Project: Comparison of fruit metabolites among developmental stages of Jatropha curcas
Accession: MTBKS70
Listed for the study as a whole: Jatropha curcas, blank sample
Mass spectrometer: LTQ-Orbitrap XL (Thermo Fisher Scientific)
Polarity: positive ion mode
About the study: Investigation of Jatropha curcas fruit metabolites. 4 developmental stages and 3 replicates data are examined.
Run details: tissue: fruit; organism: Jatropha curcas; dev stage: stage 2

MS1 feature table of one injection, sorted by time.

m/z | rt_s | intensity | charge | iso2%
478.250 | 1009 | 1.2e5 | - | -
177.034 | 1011 | 5.6e5 | - | -
818.104 | 1011 | 4.9e5 | - | -
199.029 | 1011 | 2.5e5 | - | -
302.207 | 1011 | 1.3e5 | 1 | -
297.139 | 1011 | 1.0e5 | - | -
235.185 | 1011 | 8.2e4 | - | -
235.174 | 1011 | 8.1e4 | - | -
448.229 | 1011 | 7.3e4 | - | -
209.138 | 1011 | 7.0e4 | - | -
352.063 | 1011 | 6.8e4 | - | -
660.808 | 1011 | 6.8e4 | - | -
271.790 | 1013 | 3.5e5 | 3 | -
274.092 | 1013 | 1.7e5 | - | -
229.071 | 1013 | 1.1e5 | - | -
503.282 | 1013 | 8.6e4 | - | -
357.213 | 1013 | 7.9e4 | 1 | -
407.182 | 1015 | 3.3e5 | 2 | -
374.228 | 1015 | 2.3e5 | 1 | -
187.144 | 1015 | 7.1e4 | - | -
444.107 | 1016 | 3.8e5 | 1 | -
267.134 | 1016 | 2.5e5 | - | -
590.584 | 1016 | 6.4e4 | - | -
819.108 | 1018 | 2.1e5 | 1 | -
537.209 | 1018 | 8.7e4 | - | -
158.154 | 1018 | 8.2e4 | - | -
411.951 | 1018 | 6.9e4 | - | -
611.160 | 1020 | 1.2e5 | 1 | -
629.171 | 1020 | 1.1e5 | 1 | -
176.013 | 1020 | 1.0e5 | - | -
177.034 | 1022 | 5.2e5 | - | -
237.123 | 1022 | 3.7e5 | - | -
235.144 | 1022 | 3.0e5 | - | -
342.176 | 1022 | 1.1e5 | - | -
485.092 | 1022 | 9.8e4 | - | -
132.004 | 1022 | 7.5e4 | - | -
280.129 | 1024 | 7.5e4 | - | -
346.233 | 1024 | 6.6e4 | - | -
310.140 | 1024 | 6.3e4 | - | -
523.102 | 1027 | 2.9e5 | 1 | -
1013.271 | 1027 | 2.6e5 | 1 | 20
285.097 | 1027 | 2.3e5 | - | -
905.271 | 1027 | 2.1e5 | 1 | -
435.128 | 1027 | 1.6e5 | 1 | -
922.298 | 1027 | 1.6e5 | - | -
1036.481 | 1027 | 1.2e5 | 2 | -
417.118 | 1027 | 1.1e5 | - | -
470.165 | 1027 | 9.7e4 | - | -
180.159 | 1027 | 7.0e4 | - | -
316.061 | 1027 | 6.9e4 | - | -
308.676 | 1027 | 6.9e4 | - | -
307.081 | 1027 | 6.8e4 | - | -
319.057 | 1027 | 6.7e4 | - | -
287.073 | 1027 | 6.4e4 | - | -
135.102 | 1029 | 6.7e5 | 1 | -
379.160 | 1029 | 3.9e5 | 1 | -
397.170 | 1029 | 2.5e5 | - | -
414.197 | 1029 | 2.3e5 | - | -
187.108 | 1029 | 7.1e4 | - | -
787.907 | 1029 | 6.4e4 | 2 | -
669.124 | 1031 | 8.1e4 | 1 | -
152.128 | 1031 | 6.6e4 | - | -
803.251 | 1033 | 1.7e5 | 1 | -
657.229 | 1033 | 9.4e4 | - | -
235.176 | 1033 | 6.3e4 | - | -
476.260 | 1035 | 3.7e5 | 1 | -
295.129 | 1035 | 2.7e5 | 1 | -
316.186 | 1035 | 2.3e5 | 1 | -
909.208 | 1035 | 1.3e5 | 1 | -
145.086 | 1035 | 1.0e5 | - | -
1005.168 | 1035 | 6.4e4 | - | -
277.118 | 1035 | 6.3e4 | - | -
177.034 | 1037 | 4.2e5 | - | -
424.174 | 1037 | 7.0e4 | - | -
689.182 | 1038 | 1.9e5 | 1 | -
613.176 | 1038 | 1.2e5 | 1 | -
300.202 | 1038 | 1.1e5 | - | -
664.172 | 1038 | 1.0e5 | - | -
477.124 | 1038 | 9.2e4 | - | -
299.076 | 1040 | 1.3e5 | 1 | -
430.724 | 1040 | 1.1e5 | - | -
431.286 | 1040 | 8.5e4 | - | -
275.542 | 1040 | 8.3e4 | - | -
599.197 | 1040 | 7.8e4 | - | -
467.082 | 1042 | 4.6e5 | 1 | -
629.134 | 1042 | 3.3e5 | 1 | -
297.060 | 1042 | 2.8e5 | 1 | -
507.074 | 1042 | 2.8e5 | 1 | -
282.536 | 1042 | 2.7e5 | 2 | -
799.156 | 1042 | 2.6e5 | 1 | -
527.061 | 1042 | 2.4e5 | 1 | -
153.018 | 1042 | 2.3e5 | - | -
171.029 | 1042 | 2.1e5 | - | -
290.523 | 1042 | 1.7e5 | 2 | -
279.050 | 1042 | 1.7e5 | - | -
523.048 | 1042 | 1.5e5 | 1 | -
647.145 | 1042 | 1.3e5 | - | -
504.066 | 1042 | 1.3e5 | 2 | -
993.136 | 1042 | 1.2e5 | 1 | -
512.052 | 1042 | 1.1e5 | - | -
274.548 | 1042 | 1.1e5 | - | -
375.128 | 1042 | 1.0e5 | - | -
991.160 | 1042 | 9.7e4 | 1 | -
555.056 | 1042 | 8.9e4 | 1 | -
509.050 | 1042 | 8.7e4 | - | -
1093.366 | 1042 | 7.8e4 | 1 | -
356.097 | 1042 | 6.3e4 | - | -
1052.458 | 1044 | 1.6e5 | 2 | -
204.087 | 1044 | 1.5e5 | - | -
621.143 | 1044 | 1.1e5 | - | -
498.292 | 1046 | 2.3e5 | 1 | -
187.144 | 1046 | 1.0e5 | - | -
656.182 | 1046 | 6.7e4 | 1 | -
677.207 | 1046 | 6.5e4 | 1 | -
380.091 | 1048 | 2.7e5 | 1 | -
300.191 | 1048 | 1.6e5 | - | -
1145.116 | 1048 | 1.1e5 | 1 | 19
615.191 | 1048 | 9.0e4 | - | -
959.100 | 1048 | 8.1e4 | - | -
403.218 | 1050 | 7.1e4 | - | -
623.087 | 1052 | 6.8e4 | 1 | -
819.089 | 1052 | 6.7e4 | - | -
580.165 | 1054 | 1.3e5 | - | -
374.228 | 1054 | 8.5e4 | - | -
346.149 | 1054 | 8.5e4 | - | -
958.115 | 1054 | 7.0e4 | - | -
398.202 | 1056 | 2.5e5 | 1 | -
629.171 | 1056 | 1.0e5 | 1 | -
321.111 | 1056 | 6.6e4 | - | -
163.096 | 1057 | 3.5e5 | - | -
302.207 | 1057 | 1.7e5 | - | -
544.297 | 1057 | 9.4e4 | - | -
153.127 | 1059 | 4.0e5 | - | -
397.087 | 1059 | 2.5e5 | - | -
351.201 | 1059 | 2.2e5 | 1 | -
333.190 | 1059 | 1.2e5 | - | -
420.115 | 1059 | 1.1e5 | - | -
387.560 | 1059 | 7.1e4 | - | -
318.202 | 1059 | 6.4e4 | - | -
325.149 | 1061 | 6.9e5 | 1 | -
117.091 | 1061 | 3.3e5 | - | -
275.121 | 1061 | 3.2e5 | 2 | -
395.112 | 1061 | 3.0e5 | 1 | -
347.131 | 1061 | 2.2e5 | - | -
295.165 | 1061 | 9.4e4 | - | -
349.107 | 1061 | 9.2e4 | - | -
164.100 | 1061 | 8.4e4 | - | -
363.105 | 1061 | 8.1e4 | - | -
127.075 | 1061 | 7.7e4 | - | -
202.565 | 1061 | 7.7e4 | - | -
316.223 | 1063 | 2.6e5 | 1 | -
583.165 | 1063 | 1.1e5 | 1 | -
177.034 | 1065 | 4.8e5 | - | -
497.092 | 1065 | 4.4e5 | 1 | 3
611.160 | 1065 | 1.9e5 | 1 | -
346.128 | 1065 | 1.5e5 | - | -
234.133 | 1065 | 1.4e5 | - | -
178.134 | 1065 | 1.3e5 | - | -
286.176 | 1065 | 9.2e4 | - | -
360.213 | 1065 | 7.2e4 | - | -
320.124 | 1067 | 1.2e5 | - | -
256.039 | 1067 | 1.0e5 | - | -
817.073 | 1067 | 9.3e4 | 1 | -
514.119 | 1067 | 7.3e4 | - | -
127.039 | 1069 | 4.0e5 | 1 | -
332.181 | 1069 | 3.7e5 | 1 | -
826.130 | 1069 | 2.2e5 | 1 | 10
215.013 | 1069 | 1.5e5 | - | -
1004.121 | 1069 | 1.3e5 | 1 | -
314.171 | 1069 | 1.0e5 | - | -
275.070 | 1069 | 8.5e4 | - | -
438.103 | 1069 | 6.4e4 | - | -
398.202 | 1071 | 2.9e5 | 1 | -
265.154 | 1071 | 1.8e5 | - | -
799.062 | 1071 | 1.1e5 | 1 | -
595.165 | 1071 | 1.0e5 | - | -
639.082 | 1071 | 9.1e4 | - | -
983.063 | 1073 | 2.1e5 | 1 | -
430.208 | 1073 | 1.5e5 | - | -
1170.111 | 1073 | 1.0e5 | 1 | -
261.055 | 1075 | 7.9e4 | - | -
227.128 | 1075 | 6.6e4 | - | -
727.207 | 1076 | 6.8e4 | 1 | -
540.946 | 1078 | 3.4e5 | - | -
541.281 | 1078 | 1.6e5 | - | -
295.138 | 1080 | 5.4e5 | 1 | -
319.096 | 1080 | 3.0e5 | - | -
163.060 | 1080 | 1.8e5 | - | -
317.120 | 1080 | 1.6e5 | - | -
1416.179 | 1080 | 1.2e5 | 1 | -
359.229 | 1080 | 1.1e5 | 1 | -
187.560 | 1080 | 9.6e4 | - | -
302.207 | 1080 | 8.6e4 | - | -
333.094 | 1080 | 6.5e4 | - | -
665.098 | 1082 | 9.0e4 | 1 | -
915.109 | 1084 | 1.5e5 | 1 | -
160.076 | 1084 | 1.3e5 | - | -
153.127 | 1084 | 7.6e4 | - | -
647.087 | 1086 | 5.5e5 | 1 | 6
145.049 | 1086 | 5.0e5 | - | -
